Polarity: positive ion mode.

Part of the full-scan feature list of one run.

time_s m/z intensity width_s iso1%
875 510.495 1.4e1 7 -
875 312.267 1.4e1 4 -
875 624.626 1.2e1 3 -
875 610.619 1.0e1 3 -
876 622.628 1.1e1 5 -
876 501.334 1.0e1 6 -
876 271.093 1.7e1 8 -
876 480.456 1.3e1 4 -
876 562.537 1.0e1 5 -
877 223.991 2.4e1 9 -
877 524.518 1.3e1 3 -
878 311.259 5.2e1 8 -
878 271.101 1.6e1 4 -
878 524.518 1.3e1 3 -
878 273.170 1.1e1 5 -
878 165.989 2.0e1 7 -
878 608.601 1.9e1 3 -
878 270.598 1.4e1 4 -
878 291.603 1.1e1 5 -
878 534.500 1.0e1 6 -
878 542.198 1.0e1 8 -
879 578.199 1.5e1 5 -
879 618.609 1.2e1 2 -
879 256.265 5.1e1 5 -
879 284.917 2.4e1 5 -
879 413.275 2.1e1 5 -
880 518.481 1.5e1 5 -
880 582.600 1.1e1 5 -
881 638.302 2.2e1 5 41
881 142.994 2.1e1 3 -
881 114.012 1.4e1 6 -
881 540.549 1.1e1 5 -
881 512.506 1.0e1 7 -
881 182.963 3.2e1 5 -
881 576.557 1.2e1 6 -
882 223.993 2.7e1 12 -
882 566.565 1.5e1 5 -
882 312.260 1.4e1 6 -
882 548.509 1.1e1 6 -
882 448.260 4.7e1 8 -
882 538.537 1.9e1 7 -
882 453.786 1.3e1 5 -
882 630.582 1.3e1 5 -
882 291.895 1.1e1 4 -
883 496.484 1.9e1 4 -
883 650.667 1.5e1 6 -
883 468.459 1.3e1 6 -
883 527.230 1.2e1 8 -
883 648.650 1.1e1 4 -
883 466.259 5.1e1 5 -
883 245.879 2.9e1 6 -
883 576.547 1.6e1 4 -
883 546.497 1.5e1 6 -
883 690.673 1.2e1 4 -
884 142.990 2.4e1 2 -
884 494.481 1.7e1 3 -
884 664.659 9.7e0 6 -
884 552.544 1.6e1 3 -
884 100.961 1.3e1 9 -
884 605.585 1.2e1 7 -
884 355.285 1.1e1 5 -
885 141.986 4.5e1 7 -
885 522.502 1.8e1 7 -
885 532.481 1.6e1 9 -
885 223.988 2.8e1 6 -
885 582.578 1.4e1 4 -
885 509.489 1.2e1 6 -
885 543.197 1.1e1 6 -
885 188.979 1.0e1 4 -
886 508.483 2.1e1 5 -
886 604.577 1.9e1 6 -
886 592.588 1.6e1 3 -
886 470.481 1.1e1 7 -
886 512.519 1.1e1 2 -
886 628.589 1.0e1 4 -
886 448.251 3.8e1 11 -
886 145.954 3.2e1 12 -
886 241.889 2.4e1 4 -
886 113.966 2.0e1 12 -
886 622.616 1.9e1 7 -
886 542.191 1.1e1 5 -
886 558.503 1.1e1 8 -
887 284.912 3.4e1 18 -
887 271.098 2.2e1 6 -
887 506.478 1.5e1 7 -
887 245.882 3.5e1 10 -
887 592.576 1.9e1 5 32
887 536.522 1.6e1 6 -
887 546.508 1.6e1 8 -
887 650.664 1.1e1 3 -
887 484.497 1.0e1 5 -
888 186.981 4.4e1 7 -
888 270.093 3.2e1 11 -
888 137.963 1.2e1 5 -
888 156.990 1.3e1 8 -
888 507.483 1.1e1 5 -
888 478.440 1.1e1 6 -
889 562.536 2.4e1 5 -
889 524.521 2.1e1 6 -
889 676.684 1.4e1 5 -
889 158.962 1.3e1 6 -
889 311.259 4.1e1 13 -
889 504.466 1.7e1 5 -
889 468.453 1.4e1 2 -
889 687.126 1.2e1 4 -
890 527.229 1.9e1 4 -
890 538.541 1.8e1 5 -
890 630.590 1.4e1 8 -
890 454.444 1.3e1 5 -
890 554.570 1.2e1 4 -
890 549.510 1.0e1 3 -
890 512.509 1.7e1 9 -
891 604.578 1.9e1 4 -
891 576.548 1.8e1 3 -
891 286.904 1.7e1 10 -
891 504.451 1.6e1 13 -
891 634.641 1.6e1 4 -
891 271.099 1.3e1 3 -
891 523.502 1.3e1 4 -
891 636.653 1.6e1 7 -
891 492.462 1.5e1 5 -
891 715.198 1.4e1 5 -
891 927.247 1.1e1 6 -
891 688.674 1.1e1 9 -
892 580.581 2.7e1 7 -
892 480.463 1.6e1 4 -
892 602.570 1.3e1 6 -
892 182.969 4.5e1 8 -
892 541.205 3.6e1 3 -
892 536.527 2.3e1 6 -
892 482.471 1.6e1 3 -
892 609.612 1.4e1 5 -
892 537.515 1.0e1 4 -
893 494.479 2.2e1 7 -
893 540.545 1.9e1 5 -
893 691.456 1.6e1 5 -
893 101.011 1.6e1 7 -
893 638.663 1.5e1 4 -
893 586.530 1.2e1 5 -
893 637.642 1.2e1 5 -
894 534.501 2.1e1 4 -
894 525.525 1.6e1 4 -
894 641.116 1.5e1 5 -
894 735.483 1.3e1 4 -
894 574.540 1.2e1 6 -
894 490.434 1.1e1 4 -
894 607.593 1.0e1 4 -
894 142.987 2.5e1 3 -
894 616.593 1.5e1 4 -
894 690.700 1.0e1 3 -
894 290.607 1.0e1 8 -
895 117.961 1.8e1 12 -
895 633.627 1.0e1 6 -
895 622.628 2.1e1 4 -
895 482.462 2.0e1 3 -
895 137.964 1.5e1 5 -
895 642.477 1.5e1 5 -
895 519.478 1.4e1 6 -
895 481.452 1.1e1 8 -
896 541.196 5.1e1 12 -
896 115.966 4.9e1 11 -
896 506.262 2.6e1 6 -
896 494.470 2.2e1 8 -
896 646.624 1.9e1 9 -
896 588.551 1.7e1 6 -
896 138.977 1.7e1 6 -
896 467.276 1.6e1 6 -
896 540.204 1.6e1 4 120
896 535.510 1.4e1 7 -
896 100.955 1.0e1 4 -
896 506.251 2.6e1 11 -
896 540.551 2.0e1 5 -
896 480.455 1.4e1 7 -
896 492.451 1.3e1 9 -
896 283.279 1.3e1 4 -
896 304.974 1.0e1 5 -
897 578.565 2.9e1 6 37
897 620.606 2.3e1 4 -
897 496.481 1.9e1 3 -
897 605.601 1.1e1 4 -
897 541.205 5.0e1 17 -
897 494.806 1.8e1 5 -
897 694.607 1.1e1 5 -
898 546.498 2.1e1 4 -
898 565.544 1.4e1 5 -
898 543.200 2.1e1 5 -
898 485.284 1.7e1 4 -
898 577.554 1.0e1 6 -
899 241.888 3.0e1 6 -
899 604.588 2.5e1 6 -
899 117.964 2.1e1 4 -
899 663.648 1.1e1 5 -
899 823.526 1.0e1 5 -
899 539.533 1.0e1 6 -
899 592.587 2.8e1 5 -
899 632.614 2.1e1 9 -
899 506.465 1.9e1 5 -
899 660.640 1.8e1 5 -
899 154.970 1.5e1 8 -
899 540.203 1.3e1 3 -
899 101.966 1.1e1 6 -
899 513.534 1.0e1 2 -
900 284.912 4.4e1 10 -
900 144.985 3.6e1 16 -
900 241.884 3.1e1 10 -
900 582.602 2.0e1 11 -
900 630.591 1.5e1 7 -
900 544.488 1.2e1 6 -
900 496.492 2.4e1 4 -
900 618.598 2.3e1 20 -
900 715.205 1.5e1 7 -
900 413.265 1.4e1 4 -
900 285.912 1.2e1 6 -
900 691.477 1.1e1 3 -
900 684.655 1.0e1 4 -
901 245.881 4.5e1 7 -
901 620.615 3.0e1 7 -
901 522.503 2.9e1 11 -
901 562.539 2.5e1 5 -
901 650.662 1.7e1 7 -
901 449.274 1.4e1 7 -
901 182.193 1.1e1 8 -
901 536.517 2.5e1 4 -
901 506.460 2.3e1 3 -
901 652.663 2.2e1 6 -
902 568.584 2.2e1 7 -
902 541.555 1.3e1 7 -
902 109.522 1.0e1 3 -
902 337.166 3.5e1 4 -
902 465.256 3.0e1 4 -
902 546.511 2.7e1 4 -
902 339.174 1.5e1 5 -
902 561.520 1.5e1 3 -
903 508.485 3.0e1 12 48
903 594.589 2.8e1 9 -
903 498.506 1.9e1 8 -
903 580.574 3.0e1 10 -
903 508.268 2.9e1 6 -
903 532.485 2.6e1 6 -
903 634.620 2.2e1 8 -
903 648.633 2.2e1 10 -
903 314.277 1.6e1 5 -
903 207.018 1.3e1 3 -
903 110.521 1.1e1 3 -
903 102.507 1.0e1 10 -
903 304.978 1.0e1 5 -
904 496.484 2.8e1 6 -
904 550.530 2.6e1 6 -
904 554.569 2.4e1 5 58
904 520.490 2.4e1 10 55
904 604.589 2.3e1 3 -
904 574.527 2.1e1 12 -
904 572.505 1.6e1 4 -
904 302.986 1.5e1 3 -
904 560.512 2.3e1 5 -
904 244.886 1.9e1 17 -
904 542.566 1.7e1 4 -
904 621.619 1.7e1 5 -
904 282.275 1.5e1 9 -
904 584.496 1.3e1 4 -
904 675.669 1.3e1 3 -
905 100.956 2.5e1 9 -
905 664.665 2.2e1 3 -
905 616.574 2.1e1 5 -
905 480.461 1.7e1 5 -
905 224.993 1.6e1 3 -
905 619.600 1.2e1 15 -
905 687.669 1.1e1 4 -
905 284.910 4.5e1 9 -
905 524.516 3.0e1 8 -
905 688.668 1.8e1 6 -
905 567.571 1.7e1 12 -
905 163.992 1.7e1 5 -
905 467.273 1.5e1 9 -
905 509.496 1.5e1 12 -
905 102.129 1.3e1 4 -
906 144.983 4.4e1 6 -
906 138.982 3.0e1 3 -
906 636.634 2.6e1 11 -
906 632.608 2.4e1 3 -
906 604.572 2.3e1 3 -
906 286.908 2.0e1 12 -
906 314.285 1.7e1 5 -
906 518.476 1.7e1 5 -
906 470.480 1.3e1 4 -
906 101.009 3.8e1 26 -
906 522.505 3.6e1 12 -
906 622.633 2.9e1 6 -
906 256.918 2.8e1 7 -
906 506.473 2.7e1 9 -
906 529.255 1.8e1 6 -
906 635.645 1.7e1 4 -
906 583.597 1.5e1 4 -
906 102.507 1.2e1 9 -
907 114.016 3.3e1 22 -
907 606.593 3.0e1 10 -
907 672.653 1.9e1 3 -
907 484.476 1.8e1 4 -
907 600.554 1.4e1 5 -
907 137.965 1.4e1 9 -
907 338.342 1.2e1 6 -
907 100.960 3.5e1 13 -
907 642.620 1.4e1 6 -
907 111.694 1.3e1 5 -
908 156.995 2.8e1 9 -
908 146.981 2.6e1 9 -
908 532.496 2.4e1 4 -
908 494.809 2.4e1 7 -
908 504.460 1.7e1 5 -
908 523.511 1.3e1 7 -
908 145.955 5.2e1 16 -
908 539.194 2.3e1 3 -
908 124.965 1.6e1 14 -
908 470.467 1.4e1 6 -
909 644.622 2.6e1 5 -
909 560.521 2.5e1 14 -
909 512.517 2.2e1 4 -
909 624.649 2.0e1 4 -
909 102.092 1.3e1 5 -
909 700.677 1.3e1 4 -
909 223.990 4.4e1 21 -
909 515.347 4.0e1 4 -
909 482.470 2.2e1 10 -
909 247.872 1.2e1 4 -
910 101.507 4.3e1 39 -
910 138.978 3.9e1 9 -
910 562.534 3.4e1 7 -
910 494.473 2.6e1 5 -
910 660.633 2.6e1 7 -
910 563.527 1.9e1 5 -
910 103.960 1.8e1 6 -
910 314.274 1.8e1 4 -
910 649.656 1.7e1 3 -
910 125.976 1.6e1 8 -
910 560.388 1.6e1 3 -
910 478.442 1.4e1 3 -
910 224.990 1.4e1 5 -
910 144.986 4.8e1 4 -
910 606.608 3.3e1 5 -
910 634.641 2.4e1 7 -
910 518.471 1.6e1 4 -
910 137.969 1.5e1 12 -
910 480.455 1.4e1 9 -
910 468.448 1.4e1 6 -
910 112.964 1.3e1 4 -
910 689.672 1.1e1 7 -
911 167.991 2.2e1 16 -
911 302.978 1.9e1 6 -
911 154.974 1.9e1 4 -
911 614.563 1.7e1 2 -
911 603.564 1.2e1 3 -
911 102.509 1.2e1 8 -
911 458.748 9.8e0 3 -
911 284.916 4.0e1 13 -
911 604.579 2.8e1 4 -
911 441.303 1.2e1 4 -
911 542.556 1.1e1 6 -
911 449.256 1.1e1 3 -
912 548.519 3.6e1 30 -
912 510.504 3.5e1 4 -
912 510.403 2.6e1 3 -
912 649.628 2.0e1 4 -
912 544.488 1.9e1 4 -
912 506.458 1.8e1 4 -
912 207.013 1.4e1 7 -
912 109.517 1.1e1 6 -
912 117.962 2.9e1 25 -
912 632.609 2.7e1 4 -
912 609.611 2.1e1 7 -
912 521.497 1.9e1 4 -
912 447.251 1.1e1 3 -
912 282.913 1.1e1 6 -
913 594.597 3.7e1 3 -
913 618.590 2.7e1 9 -
913 650.663 2.4e1 9 -
913 616.583 2.3e1 8 -
913 528.547 1.4e1 4 -
913 274.895 1.1e1 2 -
913 621.615 2.1e1 7 -
913 553.552 2.0e1 7 -
914 566.566 4.1e1 6 -
914 576.556 3.2e1 10 -
914 494.805 2.4e1 3 -
914 496.483 2.3e1 7 -
914 678.684 1.7e1 7 -
914 589.562 1.7e1 4 -
914 584.509 1.7e1 5 -
914 645.613 1.5e1 6 -
914 142.992 4.7e1 10 -
914 245.883 3.8e1 12 -
914 562.537 3.8e1 5 -
914 549.528 1.9e1 6 -
914 676.675 1.8e1 6 -
914 598.638 1.8e1 7 -
914 110.976 1.2e1 4 -
914 631.601 1.1e1 4 -
915 100.956 2.9e1 6 -
915 156.991 2.8e1 15 -
915 565.558 2.1e1 10 -
915 617.572 1.3e1 6 -
